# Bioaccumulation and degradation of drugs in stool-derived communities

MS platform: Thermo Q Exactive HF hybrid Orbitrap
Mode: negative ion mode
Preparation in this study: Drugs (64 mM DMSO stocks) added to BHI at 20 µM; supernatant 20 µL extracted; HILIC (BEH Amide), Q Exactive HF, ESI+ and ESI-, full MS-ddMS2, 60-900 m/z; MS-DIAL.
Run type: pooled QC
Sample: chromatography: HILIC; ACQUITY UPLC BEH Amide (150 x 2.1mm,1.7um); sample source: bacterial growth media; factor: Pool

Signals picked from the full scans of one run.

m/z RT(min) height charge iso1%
209.093 0.76 1.2e5 - -
87.044 0.77 9.9e5 - -
245.093 0.77 4.8e5 1 16
303.125 0.77 4.6e5 - -
112.963 0.77 3.3e5 - -
127.000 0.77 3.3e5 - -
303.083 0.77 3.0e5 - -
230.960 0.77 2.4e5 - -
160.841 0.77 1.8e5 - -
331.022 0.77 1.4e5 - -
348.169 0.77 1.3e5 - -
221.012 0.77 1.3e5 - -
250.108 0.78 7.6e5 1 15
183.071 0.78 6.8e5 - -
411.103 0.78 4.0e5 - -
216.930 0.78 3.7e5 - -
290.034 0.78 3.2e5 - -
159.007 0.78 2.2e5 - -
386.198 0.78 1.7e5 - -
349.013 0.78 1.5e5 - -
267.099 0.78 1.4e6 1 16
174.077 0.78 1.1e6 - -
253.002 0.78 1.1e6 - -
358.167 0.78 2.3e5 - -
173.056 0.78 2.2e5 - -
345.135 0.78 2.0e5 - -
434.198 0.78 1.4e5 - -
255.135 0.79 5.4e5 - -
283.007 0.79 4.0e5 - -
214.072 0.79 1.9e5 - -
133.050 0.79 1.6e5 - -
308.955 0.79 1.6e5 - -
345.921 0.79 1.3e5 - -
213.124 0.79 1.2e5 - -
376.157 0.80 1.0e6 1 23
180.066 0.80 6.9e5 - -
201.088 0.80 6.1e5 - -
156.030 0.80 4.1e5 - -
297.075 0.80 3.8e5 - -
496.283 0.80 3.4e5 - -
246.078 0.80 3.2e5 - -
187.061 0.80 3.1e5 - -
317.125 0.80 2.9e5 - -
237.040 0.80 2.4e5 - -
182.388 0.80 2.3e5 - -
183.780 0.80 2.2e5 - -
343.924 0.80 2.0e5 - -
605.181 0.80 1.9e5 - -
154.050 0.80 1.8e5 - -
196.098 0.80 1.6e5 - -
457.068 0.80 1.5e5 - -
245.066 0.80 1.5e5 - -
309.101 0.80 1.2e6 1 20
389.154 0.80 1.0e6 1 16
153.041 0.80 6.3e5 - -
362.141 0.80 5.2e5 - -
232.119 0.80 4.9e5 - -
366.166 0.80 4.7e5 - -
324.010 0.80 4.5e5 1 19
467.097 0.80 4.3e5 - -
184.080 0.80 3.7e5 - -
208.061 0.80 3.0e5 - -
491.251 0.80 2.5e5 - -
195.077 0.80 2.3e5 - -
188.002 0.80 2.1e5 - -
439.257 0.80 1.9e5 - -
245.049 0.80 1.8e5 - -
91.793 0.80 1.2e5 - -
134.060 0.80 1.2e5 - -
274.093 0.80 1.2e5 - -
196.061 0.81 1.2e6 1 12
216.087 0.81 1.1e6 - -
374.144 0.81 9.4e5 1 16
301.140 0.81 8.9e5 - -
329.013 0.81 7.7e5 - -
219.059 0.81 6.0e5 - -
251.070 0.81 6.0e5 - -
295.109 0.81 5.7e5 - -
328.156 0.81 4.8e5 1 20
217.108 0.81 4.2e5 - -
255.018 0.81 4.2e5 - -
248.060 0.81 3.7e5 - -
197.056 0.81 3.6e5 - -
112.016 0.81 3.2e5 - -
413.209 0.81 3.1e5 - -
325.141 0.81 2.8e5 - -
169.017 0.81 2.6e5 - -
427.225 0.81 2.5e5 - -
363.145 0.81 2.3e5 - -
199.061 0.81 2.3e5 - -
233.012 0.81 2.1e5 - -
394.198 0.81 2.1e5 - -
420.182 0.81 2.0e5 - -
193.054 0.81 1.8e5 - -
240.088 0.81 1.8e5 - -
261.098 0.81 1.8e5 - -
293.055 0.81 1.5e5 - -
331.156 0.82 6.2e5 - -
357.167 0.82 3.5e5 - -
370.016 0.82 3.3e5 - -
138.055 0.82 3.0e5 - -
441.168 0.82 2.9e5 - -
221.056 0.82 2.7e5 - -
266.115 0.82 2.4e5 - -
372.183 0.82 2.3e5 - -
459.136 0.82 2.3e5 - -
212.093 0.82 2.1e5 - -
232.028 0.82 1.9e5 - -
340.188 0.82 1.6e5 - -
253.119 0.82 1.4e5 - -
173.003 0.82 1.4e5 - -
154.087 0.82 1.3e5 - -
342.203 0.83 9.9e5 1 20
480.172 0.83 8.6e5 1 25
84.950 0.83 8.5e5 - -
151.006 0.83 7.6e5 - -
256.950 0.83 3.4e5 - -
227.089 0.83 3.0e5 - -
303.099 0.83 2.6e5 - -
354.081 0.83 2.3e5 - -
218.997 0.83 1.9e5 - -
179.034 0.83 1.6e5 - -
72.774 0.83 1.5e5 - -
285.146 0.83 1.4e5 - -
128.959 0.83 1.4e5 - -
281.114 0.83 1.3e5 - -
273.146 0.83 1.3e5 - -
232.090 0.83 1.2e5 - -
188.092 0.83 1.3e6 1 9
229.119 0.83 1.2e6 1 10
243.135 0.83 7.3e5 1 13
425.209 0.83 4.7e5 - -
246.991 0.83 3.4e5 - -
173.062 0.83 3.1e5 - -
257.078 0.83 3.0e5 - -
215.056 0.83 2.5e5 - -
200.056 0.83 2.4e5 - -
410.210 0.83 2.3e5 - -
247.109 0.83 2.2e5 - -
424.225 0.83 2.1e5 - -
269.151 0.83 1.8e5 - -
316.119 0.83 1.8e5 - -
509.209 0.83 1.7e5 - -
155.001 0.83 1.6e5 - -
133.991 0.83 1.4e5 - -
79.956 0.83 1.4e5 - -
228.087 0.83 1.2e5 - -
231.077 0.84 8.8e5 1 14
254.067 0.84 4.3e5 - -
194.045 0.84 3.8e5 - -
257.067 0.84 3.5e5 - -
182.028 0.84 3.1e5 - -
217.071 0.84 3.0e5 - -
297.109 0.84 1.8e5 - -
304.048 0.84 1.8e5 - -
177.095 0.84 1.7e5 - -
315.922 0.84 1.7e5 - -
208.010 0.84 1.5e5 - -
446.292 0.84 1.3e5 - -
72.775 0.84 1.3e5 - -
231.087 0.85 7.5e5 - -
283.130 0.85 6.0e5 - -
167.034 0.85 4.1e5 - -
186.077 0.85 3.6e5 - -
174.048 0.85 3.6e5 - -
75.008 0.85 3.0e5 - -
148.043 0.85 2.8e5 - -
171.029 0.85 2.7e5 - -
215.067 0.85 2.7e5 - -
226.018 0.85 2.5e5 - -
239.997 0.85 2.0e5 - -
290.107 0.85 1.7e5 - -
234.061 0.85 1.4e5 - -
315.028 0.85 1.3e5 - -
171.066 0.85 1.2e5 - -
332.059 0.85 7.7e5 - -
194.996 0.85 5.1e5 - -
425.173 0.85 3.2e5 - -
288.109 0.85 2.8e5 - -
102.019 0.85 2.4e5 - -
169.050 0.85 2.0e5 - -
149.024 0.85 1.9e5 - -
303.131 0.85 1.5e5 - -
156.996 0.85 1.2e5 - -
114.019 0.86 6.5e5 - -
389.052 0.86 6.1e5 - -
129.018 0.86 3.6e5 - -
262.096 0.86 3.5e5 - -
253.083 0.86 3.5e5 - -
123.044 0.86 2.8e5 - -
89.004 0.86 2.6e5 - -
217.065 0.86 2.0e5 - -
359.078 0.86 1.7e5 - -
199.072 0.86 1.7e5 - -
119.036 0.86 1.6e5 - -
432.145 0.86 1.6e5 - -
361.096 0.86 1.6e5 - -
160.935 0.86 1.3e5 - -
325.119 0.87 1.3e6 1 21
334.056 0.87 2.7e5 - -
105.016 0.87 2.1e5 - -
279.057 0.87 2.1e5 - -
173.926 0.87 2.0e5 - -
601.158 0.87 1.8e5 - -
237.088 0.87 1.6e5 - -
112.040 0.87 1.2e5 - -
134.046 0.88 9.1e5 - -
296.082 0.88 3.9e5 - -
243.081 0.88 2.8e5 - -
135.010 0.88 2.1e5 - -
143.045 0.88 1.8e5 - -
308.081 0.88 1.7e5 - -
538.209 0.88 6.7e5 1 26
272.125 0.88 6.4e5 - -
567.247 0.88 2.0e5 - -
468.247 0.89 9.7e5 1 24
169.061 0.89 9.1e5 - -
341.044 0.89 7.6e5 1 17
182.045 0.89 4.7e5 - -
355.076 0.89 4.7e5 - -
139.051 0.89 1.5e5 - -
318.110 0.90 8.1e5 1 21
115.020 0.90 7.3e5 - -
306.110 0.90 1.4e5 - -
242.093 0.90 1.3e5 - -
272.104 0.90 1.1e6 1 14
277.060 0.90 6.9e5 - -
286.141 0.90 6.9e5 - -
483.211 0.90 6.5e5 1 33
127.039 0.90 5.3e5 - -
276.055 0.90 2.5e5 - -
181.061 0.90 2.0e5 - -
204.087 0.90 1.9e5 - -
325.044 0.90 1.7e5 - -
279.093 0.90 1.4e5 - -
209.067 0.90 1.2e5 - -
275.104 0.91 1.3e6 - -
260.104 0.91 1.2e6 - -
309.109 0.91 8.3e5 - -
482.262 0.91 7.8e5 1 30
186.040 0.91 6.4e5 - -
514.231 0.91 5.7e5 - -
171.946 0.91 5.1e5 - -
60.280 0.91 5.1e5 - -
277.096 0.91 4.9e5 - -
287.125 0.91 4.8e5 - -
386.113 0.91 4.7e5 - -
197.129 0.91 4.6e5 - -
242.117 0.91 3.4e5 - -
304.079 0.91 3.3e5 - -
140.035 0.91 2.9e5 - -
477.245 0.91 2.4e5 - -
301.083 0.91 2.3e5 - -
169.098 0.91 2.2e5 - -
269.114 0.91 2.2e5 - -
596.330 0.91 1.7e5 - -
246.044 0.91 1.4e5 - -
505.229 0.92 7.6e5 1 26
143.034 0.92 7.1e5 - -
158.045 0.92 6.4e5 - -
385.070 0.92 6.2e5 - -
60.279 0.92 4.8e5 - -
219.077 0.92 4.6e5 - -
114.024 0.92 3.2e5 - -
142.050 0.92 3.1e5 - -
248.078 0.92 2.9e5 - -
119.034 0.92 2.6e5 - -
181.098 0.92 2.4e5 - -
502.231 0.92 2.4e5 - -
386.157 0.92 2.2e5 - -
303.109 0.92 1.2e5 - -
198.077 0.92 1.2e6 - -
115.020 0.92 1.2e6 - -
61.987 0.92 1.1e6 - -
202.072 0.92 7.4e5 - -
190.076 0.92 6.5e5 - -
245.984 0.92 5.6e5 - -
362.136 0.92 4.2e5 - -
271.095 0.92 4.1e5 - -
80.964 0.92 3.9e5 - -
278.981 0.92 3.8e5 - -
247.099 0.92 3.5e5 - -
350.136 0.92 3.3e5 - -
79.956 0.92 2.9e5 - -
517.231 0.92 2.4e5 - -
144.959 0.92 2.4e5 - -
195.077 0.92 1.9e5 - -
140.985 0.92 1.6e5 - -
273.092 0.92 1.4e5 - -
213.124 0.92 1.3e5 - -
331.151 0.93 1.3e6 1 16
316.151 0.93 5.1e5 - -
263.104 0.93 4.3e5 - -
245.084 0.93 3.2e5 - -
363.141 0.93 2.6e5 - -
161.026 0.93 2.5e5 - -
310.112 0.93 1.5e5 - -
232.975 0.94 1.0e6 - -
353.135 0.94 1.0e6 1 19
172.061 0.94 8.9e5 - -
201.038 0.94 8.9e5 - -
330.167 0.94 7.8e5 - -
144.991 0.94 6.9e5 - -
185.045 0.94 5.3e5 - -
156.030 0.94 5.0e5 - -
460.231 0.94 5.0e5 - -
160.061 0.94 4.8e5 - -
157.011 0.94 4.1e5 - -
323.007 0.94 3.3e5 - -
229.952 0.94 3.0e5 - -
198.023 0.94 2.2e5 - -
184.097 0.94 2.2e5 - -
215.103 0.94 1.5e5 - -
181.050 0.95 9.4e5 - -
186.045 0.95 9.3e5 - -
89.260 0.95 6.6e5 - -
88.788 0.95 5.4e5 - -
366.177 0.95 4.6e5 - -
308.135 0.95 4.0e5 - -
88.039 0.95 3.9e5 - -
223.020 0.95 3.6e5 - -
80.964 0.95 3.6e5 - -
381.130 0.95 3.5e5 - -
318.137 0.95 2.2e5 - -
181.017 0.95 1.7e5 - -
179.056 0.95 9.5e5 - -
87.008 0.95 9.2e5 - -
229.033 0.95 5.2e5 - -
244.968 0.95 4.3e5 - -
100.003 0.95 2.5e5 - -
128.071 0.95 2.4e5 - -
260.970 0.96 9.3e5 - -
281.099 0.96 8.9e5 - -
316.121 0.96 8.3e5 - -
254.080 0.96 6.7e5 - -
332.096 0.96 6.0e5 - -
290.034 0.96 5.1e5 - -
71.013 0.96 3.9e5 - -
182.118 0.96 3.5e5 - -
92.995 0.96 3.4e5 - -
146.082 0.96 2.9e5 - -
256.077 0.96 2.7e5 - -
408.169 0.96 2.7e5 - -
217.012 0.96 2.5e5 - -
89.260 0.97 5.1e5 - -
159.029 0.97 4.9e5 - -
152.986 0.97 4.7e5 - -
302.065 0.97 2.8e5 - -
117.375 0.97 1.0e6 - -
176.997 0.97 4.6e5 - -
232.028 0.97 2.8e5 - -
188.065 0.97 2.8e5 - -
265.093 0.97 2.7e5 - -
298.177 0.97 2.3e5 - -
118.045 0.98 5.6e5 - -
211.008 0.98 3.4e5 - -
299.080 0.98 3.2e5 - -
260.023 0.98 3.2e5 - -
98.024 0.99 6.8e5 - -
292.123 0.99 3.9e5 - -
194.988 0.99 3.5e5 - -
390.049 0.99 2.5e5 - -
354.203 0.99 1.3e6 - -
235.046 0.99 7.2e5 - -
135.970 0.99 6.8e5 - -
392.204 0.99 6.6e5 - -
241.010 0.99 4.5e5 - -
263.125 0.99 3.2e5 - -
231.012 1.00 8.6e5 - -
74.032 1.00 6.8e5 - -
472.230 1.00 6.6e5 - -
257.947 1.00 6.3e5 - -
236.089 1.00 5.0e5 - -
287.957 1.00 4.1e5 - -
119.034 1.00 3.8e5 - -
114.055 1.00 3.7e5 - -
271.963 1.00 3.6e5 - -
287.086 1.00 3.5e5 - -
206.915 1.00 3.1e5 - -
291.007 1.00 3.1e5 - -
104.034 1.00 2.8e5 - -
409.246 1.01 1.0e6 1 31
116.664 1.01 9.6e5 - -
347.193 1.01 7.9e5 - -
135.026 1.01 6.9e5 - -
220.065 1.01 5.9e5 - -
100.011 1.01 5.7e5 - -
273.002 1.01 5.3e5 - -
165.022 1.01 5.0e5 - -
341.088 1.01 4.9e5 - -
345.039 1.01 4.1e5 - -
313.102 1.01 3.8e5 - -
345.094 1.01 3.6e5 - -
99.925 1.01 3.5e5 - -
273.017 1.01 3.5e5 - -
390.180 1.02 4.0e5 - -
350.139 1.02 3.7e5 - -
355.207 1.02 3.0e5 - -
223.020 1.02 2.7e5 - -
131.090 1.03 5.3e5 - -
